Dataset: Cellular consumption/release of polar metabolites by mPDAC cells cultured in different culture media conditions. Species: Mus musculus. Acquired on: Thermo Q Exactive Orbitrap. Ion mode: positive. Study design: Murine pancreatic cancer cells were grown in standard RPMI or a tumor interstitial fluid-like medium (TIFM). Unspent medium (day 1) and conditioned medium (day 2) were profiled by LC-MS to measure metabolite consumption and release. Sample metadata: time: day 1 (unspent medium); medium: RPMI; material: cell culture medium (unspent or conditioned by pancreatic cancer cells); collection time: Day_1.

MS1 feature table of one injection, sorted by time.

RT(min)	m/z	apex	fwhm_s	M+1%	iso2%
6.74	99.431	8.1e4	19	-	-
6.76	376.140	4.3e5	13	-	-
6.76	226.181	1.8e5	35	-	-
6.76	150.031	1.5e5	11	-	-
6.76	85.203	1.2e5	12	-	-
6.76	206.062	1.1e5	7	-	-
6.78	129.066	1.8e5	13	-	-
6.78	262.144	1.8e5	8	-	-
6.78	295.105	1.5e5	7	-	-
6.78	662.500	1.4e5	17	-	-
6.78	106.049	8.0e4	17	-	-
6.80	260.163	4.1e5	27	-	-
6.80	150.037	3.0e5	18	-	-
6.80	668.149	2.0e5	15	-	-
6.80	261.041	1.3e5	8	-	-
6.80	148.118	1.1e5	6	-	-
6.80	137.989	1.0e5	11	-	-
6.80	146.713	9.9e4	14	-	-
6.80	138.092	9.8e4	14	-	-
6.80	138.041	8.5e4	19	-	-
6.80	74.221	8.5e4	13	-	-
6.80	152.945	8.3e4	20	-	-
6.80	130.062	7.2e4	54	-	-
6.80	80.151	6.8e4	18	-	-
6.82	422.128	5.8e5	12	25	-
6.82	194.023	3.9e5	19	-	-
6.82	150.081	3.2e5	5	-	-
6.82	150.086	2.8e5	13	-	-
6.82	150.034	2.7e5	11	-	-
6.82	171.942	1.6e5	7	-	-
6.82	487.394	1.4e5	14	-	-
6.82	158.081	1.3e5	37	-	-
6.82	220.134	1.0e5	26	-	-
6.82	161.097	9.8e4	56	-	-
6.82	194.049	9.4e4	11	-	-
6.82	127.073	8.2e4	8	-	-
6.84	85.226	6.9e4	11	-	-
6.86	191.085	5.4e5	18	-	-
6.86	477.167	3.1e5	13	-	-
6.86	138.049	2.8e5	16	-	-
6.86	170.061	2.8e5	19	-	-
6.86	133.037	1.8e5	11	-	-
6.86	416.186	1.6e5	13	-	-
6.86	259.191	1.2e5	12	-	-
6.86	246.243	1.0e5	23	-	-
6.86	87.027	9.7e4	20	-	-
6.86	340.654	9.5e4	13	-	-
6.86	157.071	9.5e4	17	-	-
6.86	98.001	6.4e4	16	-	-
6.88	361.147	4.4e5	12	-	-
6.88	388.191	3.7e5	16	-	-
6.88	134.032	2.2e5	13	-	-
6.88	74.024	2.0e5	6	-	-
6.88	207.104	1.7e5	18	-	-
6.88	228.036	1.6e5	17	-	-
6.88	206.095	1.5e5	16	-	-
6.88	196.081	1.3e5	8	-	-
6.88	342.203	1.2e5	68	-	-
6.88	356.372	1.1e5	20	-	-
6.88	668.195	9.9e4	12	-	-
6.88	179.950	8.4e4	8	-	-
6.88	190.050	8.3e4	13	-	-
6.88	394.353	8.3e4	49	-	-
6.88	485.010	7.6e4	8	-	-
6.88	158.097	7.6e4	36	-	-
6.88	227.563	6.8e4	17	-	-
6.88	78.099	6.0e4	10	-	-
6.90	151.055	6.1e5	13	-	-
6.90	102.055	2.3e5	19	-	-
6.90	88.034	9.2e4	13	-	-
6.90	312.401	8.4e4	17	-	-
6.90	123.056	8.2e4	27	-	-
6.90	187.108	7.2e4	16	-	-
6.90	85.230	6.5e4	5	-	-
6.90	500.892	6.0e4	13	-	-
6.92	553.933	1.4e5	6	-	-
6.92	526.433	1.1e5	12	-	-
6.92	341.018	1.0e5	11	-	-
6.92	90.037	1.0e5	13	-	-
6.92	206.246	8.5e4	13	-	-
6.92	287.217	8.0e4	8	-	-
6.92	189.068	7.9e4	13	-	-
6.92	75.486	7.6e4	7	-	-
6.92	199.170	7.1e4	35	-	-
6.92	85.210	7.1e4	10	-	-
6.92	213.160	7.1e4	20	-	-
6.94	150.069	3.3e5	16	-	-
6.94	216.135	2.6e5	19	-	-
6.94	150.073	2.3e5	11	-	-
6.94	150.082	2.1e5	11	-	-
6.94	409.188	1.6e5	13	-	-
6.94	118.065	1.5e5	21	-	-
6.94	213.124	9.6e4	48	-	-
6.94	204.124	8.7e4	28	-	-
6.94	98.072	8.7e4	24	-	-
6.94	160.076	8.2e4	13	-	-
6.94	105.999	7.1e4	13	-	-
6.96	150.040	3.8e5	14	-	-
6.96	150.045	2.8e5	12	-	-
6.96	206.115	2.2e5	21	-	-
